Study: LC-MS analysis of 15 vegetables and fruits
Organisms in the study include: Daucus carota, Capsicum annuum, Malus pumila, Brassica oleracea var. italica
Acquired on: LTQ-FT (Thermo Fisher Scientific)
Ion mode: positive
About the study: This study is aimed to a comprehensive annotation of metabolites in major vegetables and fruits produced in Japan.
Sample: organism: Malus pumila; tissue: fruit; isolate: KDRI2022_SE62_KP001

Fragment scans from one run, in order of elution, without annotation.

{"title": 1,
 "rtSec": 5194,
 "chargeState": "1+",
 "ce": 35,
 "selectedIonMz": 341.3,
 "peakList": [[307.2, 7], [325.2, 100]]}

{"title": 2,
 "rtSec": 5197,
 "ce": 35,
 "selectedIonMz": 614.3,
 "peakList": [[278.3, 38], [308.5, 22], [309.5, 22], [324.3, 32], [334.0, 52], [339.2, 27], [381.4, 28], [387.9, 24], [395.3, 23], [441.8, 31], [442.5, 57], [526.6, 48], [556.0, 42], [569.5, 31], [572.8, 39], [578.5, 45], [596.4, 76], [597.3, 100]]}

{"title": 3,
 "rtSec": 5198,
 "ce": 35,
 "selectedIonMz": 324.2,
 "peakList": [[268.1, 100]]}

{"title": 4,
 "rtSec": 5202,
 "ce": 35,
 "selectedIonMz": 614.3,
 "peakList": [[328.1, 18], [333.4, 39], [379.5, 19], [385.8, 19], [391.9, 20], [462.2, 22], [483.2, 20], [498.2, 18], [540.5, 19], [543.6, 22], [547.1, 36], [552.8, 40], [567.9, 28], [570.5, 18], [579.3, 26], [584.0, 20], [595.9, 94], [597.2, 100]]}

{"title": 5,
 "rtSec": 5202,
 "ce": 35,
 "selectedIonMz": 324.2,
 "peakList": [[268.2, 100]]}

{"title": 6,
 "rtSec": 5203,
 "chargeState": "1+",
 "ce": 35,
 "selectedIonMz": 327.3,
 "peakList": [[214.2, 5], [228.2, 5], [250.2, 6], [282.3, 6], [292.3, 5], [310.2, 100]]}

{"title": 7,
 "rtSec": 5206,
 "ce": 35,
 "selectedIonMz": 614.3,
 "peakList": [[221.0, 18], [307.4, 23], [323.6, 20], [335.8, 19], [352.1, 21], [371.4, 23], [470.5, 22], [484.3, 17], [548.7, 19], [561.2, 18], [562.8, 25], [565.5, 24], [578.2, 44], [579.1, 24], [582.3, 25], [595.7, 100], [596.7, 80], [597.4, 33]]}

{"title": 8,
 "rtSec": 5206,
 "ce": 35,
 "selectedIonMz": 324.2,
 "peakList": [[268.2, 100]]}

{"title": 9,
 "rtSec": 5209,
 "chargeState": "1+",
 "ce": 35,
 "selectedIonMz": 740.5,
 "peakList": [[599.5, 100]]}

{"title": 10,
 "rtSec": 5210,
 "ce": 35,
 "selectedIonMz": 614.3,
 "peakList": [[321.2, 20], [352.2, 24], [388.3, 17], [426.0, 19], [516.2, 21], [550.6, 20], [555.2, 25], [558.2, 19], [573.5, 37], [578.5, 27], [579.2, 34], [582.3, 19], [586.3, 24], [588.0, 20], [596.2, 100], [597.1, 41], [598.7, 16], [605.1, 34]]}

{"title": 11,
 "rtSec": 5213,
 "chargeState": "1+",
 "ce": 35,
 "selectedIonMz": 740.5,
 "peakList": [[599.5, 100]]}

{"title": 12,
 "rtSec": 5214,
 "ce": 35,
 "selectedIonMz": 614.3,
 "peakList": [[277.1, 13], [278.3, 21], [306.5, 11], [356.1, 17], [434.2, 11], [442.4, 12], [486.5, 22], [523.4, 16], [540.2, 24], [554.3, 37], [555.4, 14], [568.3, 21], [571.9, 23], [572.7, 27], [578.8, 23], [593.0, 17], [596.2, 100], [597.3, 29]]}

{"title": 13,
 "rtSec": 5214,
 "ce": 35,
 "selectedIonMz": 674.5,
 "peakList": [[257.4, 12], [448.5, 15], [451.1, 13], [472.0, 13], [501.0, 12], [507.2, 12], [509.4, 17], [542.9, 28], [547.3, 15], [561.8, 17], [586.3, 12], [615.3, 14], [632.5, 17], [638.9, 17], [650.8, 13], [656.1, 100], [656.9, 14], [665.1, 27]]}

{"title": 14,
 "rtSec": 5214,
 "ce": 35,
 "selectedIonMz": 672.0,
 "peakList": [[309.1, 32], [311.4, 24], [349.3, 19], [359.4, 20], [381.3, 22], [433.0, 22], [449.0, 21], [483.4, 38], [549.3, 19], [555.3, 25], [574.1, 30], [583.4, 23], [585.0, 31], [625.6, 35], [635.4, 29], [636.7, 31], [653.4, 100], [654.3, 22]]}

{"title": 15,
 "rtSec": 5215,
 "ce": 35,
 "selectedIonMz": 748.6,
 "peakList": [[410.4, 78], [447.5, 100], [450.5, 61], [484.3, 67], [526.2, 66], [544.1, 85], [552.7, 73], [568.0, 61], [574.6, 76], [589.9, 84], [642.9, 63], [656.7, 65], [683.9, 64], [688.3, 81], [701.5, 60], [711.7, 62], [713.6, 60], [730.2, 76]]}

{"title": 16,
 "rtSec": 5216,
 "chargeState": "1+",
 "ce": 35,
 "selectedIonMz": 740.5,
 "peakList": [[599.5, 100]]}

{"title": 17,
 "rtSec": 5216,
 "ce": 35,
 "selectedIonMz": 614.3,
 "peakList": [[205.0, 33], [295.2, 35], [305.6, 46], [306.7, 34], [307.5, 55], [308.5, 36], [356.3, 45], [415.5, 38], [453.3, 31], [548.0, 33], [568.3, 59], [572.2, 27], [578.2, 34], [579.4, 57], [582.2, 38], [596.2, 100], [597.4, 41], [598.1, 27]]}

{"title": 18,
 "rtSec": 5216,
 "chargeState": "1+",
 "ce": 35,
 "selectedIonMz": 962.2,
 "peakList": [[268.3, 47], [321.3, 28], [379.2, 32], [407.4, 38], [505.6, 34], [579.6, 33], [616.1, 36], [773.8, 40], [785.1, 42], [798.6, 31], [844.5, 41], [871.7, 73], [898.4, 31], [915.2, 42], [917.5, 31], [921.1, 100], [943.4, 54], [944.9, 33]]}

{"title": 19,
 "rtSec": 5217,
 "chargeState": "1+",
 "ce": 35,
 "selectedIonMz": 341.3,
 "peakList": [[122.9, 4], [307.2, 7], [325.2, 100]]}

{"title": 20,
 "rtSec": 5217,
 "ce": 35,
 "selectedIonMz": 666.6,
 "peakList": [[243.4, 25], [250.7, 20], [295.0, 24], [309.2, 22], [439.3, 18], [522.7, 27], [574.5, 24], [592.5, 19], [599.1, 37], [599.8, 18], [606.5, 22], [612.4, 21], [631.0, 26], [634.5, 38], [638.3, 45], [647.9, 39], [648.6, 100], [649.9, 54]]}

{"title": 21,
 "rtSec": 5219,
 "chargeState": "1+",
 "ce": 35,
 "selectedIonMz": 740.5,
 "peakList": [[599.5, 100], [600.6, 44]]}

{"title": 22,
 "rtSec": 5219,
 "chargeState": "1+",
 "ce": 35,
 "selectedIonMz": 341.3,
 "peakList": [[307.3, 7], [325.2, 100]]}

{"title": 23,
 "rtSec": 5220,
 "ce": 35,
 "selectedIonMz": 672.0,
 "peakList": [[279.1, 21], [295.3, 22], [311.2, 23], [351.9, 28], [426.4, 32], [464.1, 19], [467.3, 27], [537.6, 26], [555.2, 22], [567.4, 100], [582.6, 28], [583.5, 26], [595.6, 22], [612.6, 21], [618.6, 20], [625.5, 22], [635.8, 46], [653.3, 83]]}

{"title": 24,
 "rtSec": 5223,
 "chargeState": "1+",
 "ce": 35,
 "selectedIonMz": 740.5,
 "peakList": [[599.5, 100], [600.6, 41]]}

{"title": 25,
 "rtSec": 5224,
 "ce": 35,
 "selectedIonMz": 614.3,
 "peakList": [[238.9, 15], [306.4, 24], [336.2, 18], [349.3, 21], [352.3, 31], [357.1, 31], [358.9, 19], [392.1, 16], [405.3, 16], [479.4, 27], [510.0, 52], [547.4, 15], [556.6, 20], [567.7, 27], [595.5, 54], [596.5, 100], [597.5, 48], [604.7, 19]]}

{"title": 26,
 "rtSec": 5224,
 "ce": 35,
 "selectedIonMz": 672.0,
 "peakList": [[253.3, 17], [311.4, 24], [378.7, 21], [403.3, 16], [483.4, 35], [511.2, 25], [567.2, 28], [577.6, 33], [581.2, 17], [583.6, 17], [598.5, 16], [611.5, 32], [613.8, 43], [625.5, 28], [635.2, 24], [637.6, 16], [653.4, 100], [654.4, 66]]}

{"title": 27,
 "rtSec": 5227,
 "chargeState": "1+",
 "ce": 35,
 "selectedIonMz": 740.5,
 "peakList": [[599.5, 100], [600.5, 43]]}

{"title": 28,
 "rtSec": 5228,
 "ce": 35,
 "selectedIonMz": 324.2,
 "peakList": [[268.1, 100]]}

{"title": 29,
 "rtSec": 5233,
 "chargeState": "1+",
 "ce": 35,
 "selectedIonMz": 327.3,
 "peakList": [[250.2, 6], [282.2, 4], [292.2, 4], [310.2, 100]]}

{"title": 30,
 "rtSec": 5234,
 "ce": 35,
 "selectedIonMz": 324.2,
 "peakList": [[268.1, 100]]}

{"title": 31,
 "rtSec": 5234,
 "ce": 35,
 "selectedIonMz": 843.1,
 "peakList": [[307.1, 62], [415.5, 42], [429.1, 33], [433.2, 100], [506.3, 36], [553.5, 52], [591.4, 33], [598.4, 75], [607.4, 33], [652.4, 64], [663.3, 58], [684.5, 30], [713.5, 57], [788.2, 30], [789.3, 47], [799.6, 49], [809.6, 26], [824.9, 80]]}

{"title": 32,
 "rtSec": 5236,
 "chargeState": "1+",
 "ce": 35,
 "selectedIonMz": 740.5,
 "peakList": [[599.5, 100]]}

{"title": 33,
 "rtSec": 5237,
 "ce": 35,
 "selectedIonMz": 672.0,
 "peakList": [[337.1, 18], [363.4, 11], [419.1, 11], [463.3, 16], [495.2, 17], [497.1, 19], [513.2, 12], [525.2, 12], [526.1, 12], [533.4, 12], [555.5, 18], [567.3, 40], [597.3, 14], [599.5, 11], [627.7, 11], [653.4, 100], [654.5, 13], [661.0, 16]]}

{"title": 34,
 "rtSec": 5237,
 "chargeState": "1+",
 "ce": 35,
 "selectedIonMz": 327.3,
 "peakList": [[129.0, 5], [214.1, 6], [250.2, 6], [282.3, 6], [292.3, 5], [309.5, 12], [310.2, 100]]}

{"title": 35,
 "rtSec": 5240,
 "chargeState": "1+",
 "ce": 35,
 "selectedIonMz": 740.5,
 "peakList": [[599.4, 100]]}

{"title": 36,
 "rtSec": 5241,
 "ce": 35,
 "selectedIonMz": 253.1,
 "peakList": [[122.9, 7], [128.9, 11], [147.2, 5], [151.0, 100], [152.0, 8], [174.9, 8], [177.0, 6], [180.9, 8], [193.1, 10], [195.1, 8], [197.1, 15], [207.0, 12], [211.1, 6], [217.1, 13], [225.1, 20], [235.2, 56], [238.1, 18], [253.1, 55]]}

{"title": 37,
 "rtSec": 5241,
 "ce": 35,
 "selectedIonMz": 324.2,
 "peakList": [[268.1, 100]]}

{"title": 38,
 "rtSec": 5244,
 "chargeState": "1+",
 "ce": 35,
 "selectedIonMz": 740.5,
 "peakList": [[599.5, 100]]}

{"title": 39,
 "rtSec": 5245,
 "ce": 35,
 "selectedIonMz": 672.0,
 "peakList": [[353.2, 11], [365.3, 12], [369.3, 9], [385.4, 10], [409.4, 10], [433.4, 10], [533.6, 13], [539.7, 9], [567.2, 19], [579.5, 11], [583.0, 9], [597.2, 9], [605.3, 20], [625.5, 23], [636.8, 10], [648.1, 18], [653.6, 100], [654.7, 12]]}

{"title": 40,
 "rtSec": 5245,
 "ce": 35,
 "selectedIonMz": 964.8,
 "peakList": [[475.2, 54], [483.4, 75], [537.0, 29], [601.2, 49], [624.1, 36], [632.1, 55], [646.9, 53], [659.5, 100], [665.0, 32], [700.0, 41], [722.6, 75], [729.4, 41], [734.5, 55], [746.5, 60], [820.6, 36], [918.4, 82], [932.3, 44], [946.4, 95]]}

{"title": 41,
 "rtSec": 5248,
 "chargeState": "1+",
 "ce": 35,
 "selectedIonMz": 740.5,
 "peakList": [[599.6, 100], [600.5, 47]]}

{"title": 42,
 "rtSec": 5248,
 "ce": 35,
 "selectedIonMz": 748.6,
 "peakList": [[273.1, 28], [329.1, 17], [394.5, 21], [423.0, 18], [497.5, 21], [498.2, 17], [511.3, 16], [557.2, 33], [589.6, 30], [619.2, 19], [627.0, 34], [688.9, 16], [690.7, 24], [693.8, 29], [702.0, 40], [717.6, 28], [730.8, 100], [731.6, 64]]}

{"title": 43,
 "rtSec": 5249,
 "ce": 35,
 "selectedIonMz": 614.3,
 "peakList": [[249.3, 24], [264.9, 33], [307.1, 26], [325.6, 24], [359.2, 27], [420.5, 24], [423.2, 43], [507.5, 25], [521.7, 23], [546.6, 24], [554.7, 24], [562.4, 23], [566.8, 29], [568.5, 30], [576.0, 39], [595.6, 45], [596.5, 66], [597.4, 100]]}

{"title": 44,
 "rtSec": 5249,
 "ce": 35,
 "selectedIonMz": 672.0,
 "peakList": [[278.9, 27], [326.9, 25], [365.3, 36], [367.2, 29], [409.4, 42], [459.4, 25], [465.5, 30], [523.4, 27], [525.3, 27], [539.4, 34], [541.6, 26], [567.2, 35], [571.4, 53], [572.5, 25], [597.4, 41], [636.0, 24], [653.3, 100], [655.6, 32]]}

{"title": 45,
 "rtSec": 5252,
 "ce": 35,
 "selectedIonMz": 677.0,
 "peakList": [[399.3, 32], [409.3, 20], [439.5, 23], [448.9, 22], [455.3, 18], [465.2, 20], [473.3, 19], [488.5, 35], [572.3, 26], [586.2, 40], [603.3, 46], [609.1, 24], [615.3, 20], [619.2, 25], [623.3, 32], [640.8, 20], [658.3, 100], [659.6, 77]]}

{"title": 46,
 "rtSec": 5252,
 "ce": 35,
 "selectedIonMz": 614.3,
 "peakList": [[277.2, 56], [283.7, 55], [305.5, 62], [307.2, 80], [352.0, 81], [403.3, 66], [465.3, 50], [483.5, 60], [525.6, 47], [540.4, 60], [561.4, 59], [567.9, 94], [572.2, 99], [578.8, 80], [581.8, 67], [595.6, 88], [596.3, 100], [597.0, 78]]}

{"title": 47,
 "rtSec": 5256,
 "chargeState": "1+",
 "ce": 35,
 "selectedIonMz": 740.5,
 "peakList": [[599.5, 100], [600.6, 44]]}

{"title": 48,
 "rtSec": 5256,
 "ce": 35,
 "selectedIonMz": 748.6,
 "peakList": [[265.1, 18], [385.1, 15], [396.4, 16], [405.5, 22], [419.3, 20], [459.1, 21], [488.2, 20], [497.5, 14], [545.6, 11], [578.2, 15], [633.7, 17], [684.0, 20], [689.5, 15], [712.9, 15], [718.3, 12], [730.7, 42], [731.4, 100], [739.0, 18]]}

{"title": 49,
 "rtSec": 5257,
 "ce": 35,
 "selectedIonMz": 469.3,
 "peakList": [[201.3, 14], [216.1, 15], [281.4, 19], [297.1, 42], [337.1, 29], [353.2, 14], [363.2, 13], [365.4, 17], [369.5, 14], [377.2, 16], [381.2, 12], [405.3, 19], [407.4, 14], [411.4, 41], [423.4, 59], [433.3, 25], [441.2, 26], [451.2, 100]]}

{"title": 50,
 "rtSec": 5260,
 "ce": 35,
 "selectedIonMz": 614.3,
 "peakList": [[267.9, 25], [285.4, 24], [307.5, 39], [314.6, 35], [334.1, 26], [352.4, 28], [481.2, 44], [513.9, 70], [547.6, 34], [551.1, 100], [554.3, 23], [572.4, 44], [573.1, 37], [578.3, 46], [581.3, 31], [595.6, 94], [596.5, 94], [597.6, 28]]}

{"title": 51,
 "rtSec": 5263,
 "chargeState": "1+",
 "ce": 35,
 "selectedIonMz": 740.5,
 "peakList": [[599.5, 100], [600.5, 38]]}

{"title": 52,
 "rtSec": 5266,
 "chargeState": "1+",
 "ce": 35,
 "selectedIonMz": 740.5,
 "peakList": [[599.5, 100]]}

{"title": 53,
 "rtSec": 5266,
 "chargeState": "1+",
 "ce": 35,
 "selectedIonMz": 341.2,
 "peakList": [[247.2, 6], [305.3, 4], [323.2, 100]]}

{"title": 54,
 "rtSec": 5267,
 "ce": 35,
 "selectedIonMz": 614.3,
 "peakList": [[307.2, 27], [334.2, 33], [357.1, 57], [391.2, 40], [483.7, 35], [514.1, 36], [525.0, 76], [538.9, 29], [551.4, 32], [554.7, 36], [555.3, 28], [564.8, 28], [572.4, 52], [573.3, 33], [577.1, 53], [579.3, 43], [596.4, 100], [597.3, 60]]}

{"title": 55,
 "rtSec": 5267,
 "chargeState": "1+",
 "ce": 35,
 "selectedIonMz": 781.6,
 "peakList": [[259.4, 7], [325.3, 7], [353.4, 6], [387.5, 30], [389.5, 26], [395.5, 9], [405.5, 17], [423.4, 27], [433.4, 83], [451.3, 45], [531.5, 7], [609.0, 6], [677.4, 8], [717.6, 22], [719.7, 48], [745.6, 67], [763.4, 100], [764.1, 14]]}

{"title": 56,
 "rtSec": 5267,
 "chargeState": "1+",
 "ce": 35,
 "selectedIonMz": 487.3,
 "peakList": [[345.1, 4], [405.1, 6], [406.5, 11], [424.2, 15], [442.1, 24], [443.6, 9], [452.5, 6], [470.2, 100], [479.6, 4]]}

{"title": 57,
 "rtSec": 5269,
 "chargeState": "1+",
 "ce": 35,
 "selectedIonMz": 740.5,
 "peakList": [[599.5, 100]]}

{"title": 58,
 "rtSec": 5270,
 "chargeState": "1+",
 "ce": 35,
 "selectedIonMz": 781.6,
 "peakList": [[253.2, 22], [267.2, 11], [387.6, 16], [389.5, 34], [395.4, 18], [405.2, 32], [423.4, 15], [433.4, 86], [451.3, 19], [461.1, 13], [651.4, 19], [717.3, 16], [719.7, 27], [735.6, 11], [740.2, 9], [745.6, 100], [763.1, 28], [763.7, 82]]}

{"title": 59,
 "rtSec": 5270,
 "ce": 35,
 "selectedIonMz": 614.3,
 "peakList": [[307.4, 31], [312.0, 28], [333.5, 52], [340.6, 38], [350.9, 39], [352.0, 37], [525.0, 46], [549.8, 33], [560.6, 58], [567.8, 59], [570.4, 60], [572.7, 53], [579.2, 84], [581.1, 28], [581.9, 29], [595.4, 74], [596.5, 100], [597.3, 55]]}

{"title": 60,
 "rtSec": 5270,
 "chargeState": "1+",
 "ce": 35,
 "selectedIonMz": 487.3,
 "peakList": [[211.1, 7], [327.2, 5], [384.4, 5], [395.0, 6], [396.5, 5], [399.2, 6], [401.5, 7], [412.3, 10], [424.4, 9], [426.5, 6], [428.4, 6], [442.2, 27], [443.7, 7], [444.6, 5], [447.1, 5], [452.4, 11], [455.6, 6], [470.2, 100]]}

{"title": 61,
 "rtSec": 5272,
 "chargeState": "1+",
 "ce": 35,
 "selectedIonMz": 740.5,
 "peakList": [[599.6, 100]]}

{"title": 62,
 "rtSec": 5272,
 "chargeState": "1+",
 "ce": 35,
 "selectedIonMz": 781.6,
 "peakList": [[313.2, 8], [329.2, 9], [387.3, 29], [389.4, 40], [405.4, 39], [407.5, 7], [423.4, 9], [433.4, 51], [451.5, 20], [463.5, 12], [507.8, 8], [531.6, 7], [661.7, 7], [717.6, 24], [719.6, 21], [735.6, 13], [745.6, 17], [763.5, 100]]}

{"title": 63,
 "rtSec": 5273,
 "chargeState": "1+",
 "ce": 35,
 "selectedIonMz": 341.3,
 "peakList": [[307.3, 5], [325.2, 100]]}

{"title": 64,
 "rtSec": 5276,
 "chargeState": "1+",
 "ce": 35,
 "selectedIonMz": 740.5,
 "peakList": [[599.5, 100], [600.5, 44]]}

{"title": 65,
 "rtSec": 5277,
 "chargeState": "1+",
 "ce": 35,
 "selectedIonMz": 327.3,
 "peakList": [[214.1, 4], [250.3, 5], [282.3, 4], [292.2, 4], [310.3, 100]]}

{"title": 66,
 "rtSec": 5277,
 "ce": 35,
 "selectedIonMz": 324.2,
 "peakList": [[268.1, 100]]}

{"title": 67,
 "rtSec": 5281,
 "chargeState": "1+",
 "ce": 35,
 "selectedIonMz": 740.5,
 "peakList": [[599.5, 100], [600.5, 44]]}

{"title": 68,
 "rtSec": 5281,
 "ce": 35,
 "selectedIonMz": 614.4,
 "peakList": [[206.3, 24], [251.1, 24], [307.4, 38], [357.1, 28], [416.1, 34], [470.3, 47], [483.2, 25], [494.7, 27], [555.2, 58], [567.7, 21], [571.5, 30], [573.1, 49], [578.7, 35], [579.6, 23], [584.0, 24], [595.9, 76], [596.5, 100], [597.4, 31]]}

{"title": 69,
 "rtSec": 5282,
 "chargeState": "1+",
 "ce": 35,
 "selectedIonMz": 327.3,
 "peakList": [[214.1, 6], [228.0, 5], [250.3, 11], [282.2, 5], [292.2, 5], [309.6, 9], [310.2, 100]]}

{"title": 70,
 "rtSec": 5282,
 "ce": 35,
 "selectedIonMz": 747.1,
 "peakList": [[291.1, 22], [295.4, 29], [409.2, 23], [467.3, 33], [499.2, 26], [503.5, 27], [518.4, 32], [548.6, 30], [658.5, 27], [671.3, 31], [681.9, 39], [687.7, 30], [702.7, 22], [710.4, 81], [712.7, 46], [713.5, 48], [728.6, 97], [729.7, 100]]}

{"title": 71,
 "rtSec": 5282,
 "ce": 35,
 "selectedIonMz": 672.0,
 "peakList": [[285.1, 61], [337.2, 45], [397.5, 36], [407.6, 28], [435.3, 35], [439.4, 52], [448.9, 36], [457.4, 29], [462.6, 29], [537.6, 40], [564.1, 31], [567.2, 46], [584.5, 36], [625.5, 63], [636.0, 50], [652.8, 33], [653.6, 100], [662.0, 40]]}

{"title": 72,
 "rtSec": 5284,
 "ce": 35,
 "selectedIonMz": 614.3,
 "peakList": [[219.1, 33], [257.2, 31], [308.9, 51], [367.3, 38], [436.0, 45], [455.2, 77], [466.3, 43], [482.5, 31], [498.6, 50], [556.4, 56], [572.0, 63], [573.2, 44], [575.2, 53], [578.1, 39], [579.1, 100], [595.7, 72], [596.5, 96], [597.4, 93]]}

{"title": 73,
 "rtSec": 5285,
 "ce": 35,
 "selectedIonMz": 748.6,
 "peakList": [[247.1, 24], [343.2, 32], [358.1, 22], [375.2, 39], [469.2, 26], [514.2, 27], [532.4, 22], [540.5, 34], [614.2, 35], [620.4, 26], [632.8, 39], [635.1, 28], [688.6, 25], [702.2, 39], [712.1, 63], [716.1, 36], [729.9, 83], [730.8, 100]]}

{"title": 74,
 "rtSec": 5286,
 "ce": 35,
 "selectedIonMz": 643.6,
 "peakList": [[211.1, 14], [221.0, 17], [281.1, 13], [309.5, 18], [323.2, 33], [335.6, 14], [337.2, 20], [357.3, 14], [439.4, 17], [455.5, 15], [493.0, 19], [545.4, 14], [569.6, 36], [583.1, 14], [594.5, 21], [597.2, 13], [607.4, 28], [625.1, 100]]}
